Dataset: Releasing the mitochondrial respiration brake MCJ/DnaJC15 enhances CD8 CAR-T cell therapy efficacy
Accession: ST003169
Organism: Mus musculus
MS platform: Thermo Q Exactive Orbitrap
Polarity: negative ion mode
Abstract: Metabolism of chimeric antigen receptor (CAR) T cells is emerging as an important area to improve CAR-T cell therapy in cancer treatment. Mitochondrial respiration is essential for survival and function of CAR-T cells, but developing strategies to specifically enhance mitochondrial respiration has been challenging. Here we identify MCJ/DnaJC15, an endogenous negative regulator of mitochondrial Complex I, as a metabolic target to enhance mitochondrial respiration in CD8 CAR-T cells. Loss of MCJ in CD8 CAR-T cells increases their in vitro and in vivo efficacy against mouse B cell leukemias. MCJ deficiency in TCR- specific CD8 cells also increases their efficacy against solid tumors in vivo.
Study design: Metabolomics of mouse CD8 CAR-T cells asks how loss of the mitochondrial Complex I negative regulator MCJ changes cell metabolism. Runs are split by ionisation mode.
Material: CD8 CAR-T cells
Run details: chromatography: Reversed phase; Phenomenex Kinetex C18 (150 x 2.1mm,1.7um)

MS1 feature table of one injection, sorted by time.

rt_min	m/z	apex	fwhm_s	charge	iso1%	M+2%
1.93	393.171	4.0e5	2	1	20	-
1.93	361.150	3.3e5	8	-	-	-
1.93	373.150	2.3e5	7	-	-	-
1.93	282.207	1.5e5	2	-	-	-
1.93	565.269	1.5e5	4	-	-	-
1.93	375.239	1.5e5	4	-	-	-
1.93	376.169	1.2e5	3	-	-	-
1.93	360.174	1.0e5	14	-	-	-
1.93	200.137	1.0e5	2	-	-	-
1.93	476.278	1.0e5	7	-	-	-
1.93	376.206	1.0e5	6	-	-	-
1.93	313.114	9.8e4	7	-	-	-
1.93	447.187	8.8e4	2	-	-	-
1.93	223.134	8.4e4	7	-	-	-
1.93	357.155	2.3e5	11	-	-	-
1.93	603.339	1.5e5	4	-	-	-
1.93	249.150	1.3e5	2	-	-	-
1.93	223.098	1.1e5	4	-	-	-
1.93	493.266	1.1e5	6	-	-	-
1.93	457.208	9.1e4	3	-	-	-
1.93	251.129	8.7e4	6	-	-	-
1.93	81.296	8.0e4	1	-	-	-
1.93	363.181	4.8e5	3	1	32	-
1.93	323.190	4.8e5	3	-	-	-
1.93	441.253	3.9e5	3	-	-	-
1.93	209.155	3.1e5	1	-	-	-
1.93	421.227	3.0e5	3	-	-	-
1.93	491.250	1.9e5	7	-	-	-
1.93	417.177	1.7e5	9	-	-	-
1.93	341.179	1.1e5	2	-	-	-
1.93	704.377	1.0e5	2	-	-	-
1.93	247.191	1.0e5	3	-	-	-
1.93	664.347	9.9e4	3	-	-	-
1.94	529.305	2.0e5	3	-	-	-
1.94	435.224	1.6e5	13	-	-	-
1.94	405.177	1.6e5	10	-	-	-
1.94	269.103	1.5e5	9	-	-	-
1.94	429.249	1.3e5	14	-	-	-
1.94	517.265	8.6e4	2	-	-	-
1.94	479.250	8.5e4	3	-	-	-
1.94	465.252	7.5e4	2	-	-	-
1.94	273.171	5.3e5	7	1	18	-
1.94	403.197	4.9e5	9	1	23	-
1.94	361.187	4.2e5	6	1	24	-
1.94	303.181	2.5e5	12	-	-	-
1.94	629.318	2.1e5	2	-	-	-
1.94	485.279	2.0e5	3	-	-	-
1.94	445.208	1.9e5	12	-	-	-
1.94	656.378	1.8e5	11	-	-	-
1.94	159.066	1.5e5	15	-	-	-
1.94	359.135	1.4e5	9	-	-	-
1.94	712.404	1.3e5	10	-	-	-
1.94	678.363	1.1e5	7	-	-	-
1.94	659.365	1.0e5	2	-	-	-
1.94	641.091	8.4e4	10	-	-	-
1.94	573.331	8.0e4	2	-	-	-
1.95	237.098	5.8e5	9	-	-	-
1.95	151.040	2.8e5	3	-	-	-
1.95	283.155	2.7e5	13	-	-	-
1.95	385.187	1.8e5	10	-	-	-
1.95	545.297	1.3e5	2	-	-	-
1.95	636.352	1.3e5	5	-	-	-
1.95	407.186	1.2e5	2	-	-	-
1.95	368.219	1.0e5	2	-	-	-
1.95	432.232	1.0e5	4	-	-	-
1.95	161.100	4.8e5	11	-	-	-
1.95	419.192	2.9e5	11	-	-	-
1.95	144.045	1.8e5	3	-	-	-
1.95	682.394	1.4e5	14	-	-	-
1.95	477.234	1.4e5	12	-	-	-
1.95	269.212	1.3e5	6	-	-	-
1.96	249.113	4.1e5	2	-	-	-
1.96	411.242	2.9e5	3	-	-	-
1.96	301.202	1.9e5	5	-	-	-
1.96	599.321	1.4e5	2	-	-	-
1.96	355.212	1.2e5	4	-	-	-
1.96	160.038	1.1e5	6	-	-	-
1.96	351.217	1.1e5	2	-	-	-
1.96	463.219	1.1e5	14	-	-	-
1.96	379.234	1.0e5	3	-	-	-
1.96	401.254	1.0e5	2	-	-	-
1.96	353.161	8.6e4	2	-	-	-
1.96	587.308	5.3e5	3	-	-	-
1.96	680.415	2.8e5	15	-	-	-
1.96	608.321	2.6e5	9	-	-	-
1.96	281.140	2.1e5	11	-	-	-
1.96	417.249	1.9e5	7	-	-	-
1.96	499.294	1.8e5	2	-	-	-
1.96	347.207	1.4e5	11	-	-	-
1.96	413.182	1.4e5	5	-	-	-
1.96	325.166	1.3e5	12	-	-	-
1.96	279.124	1.2e5	5	-	-	-
1.96	734.425	1.2e5	12	-	-	-
1.96	473.276	1.2e5	3	-	-	-
1.96	475.219	1.2e5	12	-	-	-
1.96	219.088	1.1e5	6	-	-	-
1.96	670.394	9.9e4	8	-	-	-
1.96	371.226	9.6e4	3	-	-	-
1.96	679.402	9.3e4	6	-	-	-
1.97	129.092	5.0e5	2	-	-	-
1.97	403.234	2.7e5	16	-	-	-
1.97	149.061	1.1e5	5	-	-	-
1.97	167.108	8.6e4	4	-	-	-
1.97	331.176	3.7e5	15	-	-	-
1.97	145.051	3.4e5	4	-	-	-
1.97	455.268	2.4e5	3	-	-	-
1.97	401.182	2.4e5	12	-	-	-
1.97	208.109	1.9e5	12	-	-	-
1.97	541.334	1.9e5	11	-	-	-
1.97	308.198	1.7e5	3	-	-	-
1.97	602.346	1.3e5	9	-	-	-
1.97	331.249	1.3e5	11	-	-	-
1.97	151.998	1.3e5	2	-	-	-
1.97	489.234	1.2e5	10	-	-	-
1.97	208.106	1.1e5	11	-	-	-
1.97	295.155	8.2e4	2	-	-	-
1.97	643.334	3.9e5	3	1	42	-
1.97	353.215	3.9e5	3	-	-	-
1.97	405.213	3.7e5	4	-	-	-
1.97	401.218	2.7e5	12	-	-	-
1.97	415.197	2.7e5	11	-	-	-
1.97	694.394	2.4e5	11	-	-	-
1.97	371.171	2.4e5	16	-	-	-
1.97	459.224	2.0e5	11	-	-	-
1.97	680.378	1.5e5	14	-	-	-
1.97	588.311	1.5e5	3	-	-	-
1.97	568.362	1.4e5	9	-	-	-
1.97	485.239	9.4e4	4	-	-	-
1.98	329.233	5.5e5	3	1	23	-
1.98	425.258	5.4e5	3	1	24	-
1.98	168.030	4.2e5	3	-	-	-
1.98	433.208	2.4e5	12	-	-	-
1.98	622.336	2.0e5	12	-	-	-
1.98	355.176	1.9e5	6	-	-	-
1.98	463.255	1.4e5	13	-	-	-
1.98	692.378	1.2e5	7	-	-	-
1.98	313.202	1.1e5	3	-	-	-
1.98	259.191	1.0e5	2	-	-	-
1.98	668.378	9.6e4	8	-	-	-
1.98	471.224	8.6e4	3	-	-	-
1.98	173.046	8.4e4	12	-	-	-
1.98	587.346	7.7e4	2	-	-	-
1.98	417.213	5.4e5	8	1	32	-
1.98	151.005	1.8e5	3	-	-	-
1.98	367.231	1.6e5	3	-	-	-
1.98	369.192	1.2e5	8	-	-	-
1.98	363.239	1.1e5	5	-	-	-
1.98	359.262	1.1e5	2	-	-	-
1.98	486.380	1.1e5	5	-	-	-
1.98	397.187	9.3e4	4	-	-	-
1.98	179.108	8.5e4	2	-	-	-
1.99	351.221	6.1e5	3	1	24	-
1.99	255.160	3.9e5	5	-	-	-
1.99	469.283	3.6e5	3	1	25	-
1.99	359.207	3.5e5	8	-	-	-
1.99	678.399	2.4e5	12	-	-	-
1.99	650.368	2.4e5	8	-	-	-
1.99	706.394	2.0e5	13	-	-	-
1.99	582.378	1.3e5	9	-	-	-
1.99	874.545	1.3e5	11	-	-	-
1.99	557.336	1.2e5	2	-	-	-
1.99	696.410	1.2e5	4	-	-	-
1.99	381.247	1.1e5	2	-	-	-
1.99	625.355	1.1e5	6	-	-	-
1.99	762.420	1.1e5	10	-	-	-
1.99	299.186	6.0e5	3	1	17	-
1.99	395.247	5.3e5	2	1	23	-
1.99	222.121	5.2e5	11	-	-	-
1.99	277.145	5.0e5	2	-	-	-
1.99	231.124	4.8e5	3	-	-	-
1.99	697.357	4.1e5	3	-	-	-
1.99	329.197	2.8e5	8	-	-	-
1.99	447.224	2.3e5	14	-	-	-
1.99	664.383	2.2e5	13	-	-	-
1.99	513.310	2.0e5	2	-	-	-
1.99	890.540	1.9e5	10	-	-	-
1.99	399.202	1.9e5	9	-	-	-
1.99	445.245	1.9e5	14	-	-	-
1.99	217.108	1.7e5	4	-	-	-
1.99	459.260	1.6e5	10	-	-	-
1.99	726.420	1.6e5	14	-	-	-
1.99	505.266	1.3e5	11	-	-	-
1.99	681.418	1.3e5	11	-	-	-
1.99	311.186	1.2e5	9	-	-	-
1.99	699.361	1.2e5	2	-	-	-
1.99	559.313	1.1e5	2	-	-	-
1.99	753.384	9.9e4	2	-	-	-
1.99	690.399	9.9e4	8	-	-	-
1.99	427.234	8.9e4	3	-	-	-
1.99	889.564	8.4e4	4	-	-	-
1.99	535.276	8.0e4	2	-	-	-
2.00	761.581	3.7e5	13	-	-	-
2.00	666.399	2.7e5	11	-	-	-
2.00	694.430	2.3e5	9	-	-	-
2.00	373.223	1.8e5	15	-	-	-
2.00	228.991	1.3e5	10	-	-	-
2.00	776.435	1.2e5	9	-	-	-
2.00	113.024	1.2e5	8	-	-	-
2.00	543.445	1.1e5	2	-	-	-
2.00	473.284	2.3e5	3	1	35	-
